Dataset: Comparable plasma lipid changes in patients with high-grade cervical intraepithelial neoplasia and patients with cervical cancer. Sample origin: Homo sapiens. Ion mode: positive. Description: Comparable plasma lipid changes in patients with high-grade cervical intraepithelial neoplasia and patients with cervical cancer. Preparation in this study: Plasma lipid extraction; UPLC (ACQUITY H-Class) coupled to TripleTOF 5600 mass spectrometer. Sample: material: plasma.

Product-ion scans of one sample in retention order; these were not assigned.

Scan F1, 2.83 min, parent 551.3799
130.1635 2
492.2974 4
529.4051 4
549.6597 4
551.3769 100
551.3868 64

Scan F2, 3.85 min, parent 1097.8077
71.0909 4
974.7794 4
978.5326 4
1005.0470 4
1013.8634 4
1097.7928 100
1097.8209 73

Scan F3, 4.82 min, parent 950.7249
710.3220 5
950.7147 100
950.7322 100

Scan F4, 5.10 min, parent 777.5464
387.8798 100
717.7335 100
717.8167 100
725.9023 100
733.9720 100
746.5345 100
746.8472 100

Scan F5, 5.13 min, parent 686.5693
167.0305 8
391.2843 23
624.2040 15
686.5625 100
686.5699 84
686.5773 69

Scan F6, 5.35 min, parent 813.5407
779.5426 11
795.5532 18
813.5349 76
813.5470 100

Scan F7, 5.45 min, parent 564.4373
104.1045 3
504.1774 3
504.8280 3
505.1455 3
506.2957 3
564.4321 100
564.4388 85

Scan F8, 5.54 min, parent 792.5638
185.0663 4
758.5297 14
758.5452 25
758.5569 14
758.5685 29
758.5764 14
758.5841 14
792.5627 85
792.5747 100

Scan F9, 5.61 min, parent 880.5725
804.5531 11
822.5304 11
880.5738 100

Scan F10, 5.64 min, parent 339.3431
59.0610 10
322.3104 10
339.3393 100
339.3445 79

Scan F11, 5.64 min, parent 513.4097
67.0370 6
133.0927 6
428.1192 6
428.7860 6
428.8621 6
431.1767 6
451.1294 6
451.8890 6
504.8664 11
513.4103 100

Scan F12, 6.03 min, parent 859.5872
801.5707 17
801.5906 23
841.5672 14
841.5754 14
841.5959 23
859.5907 100
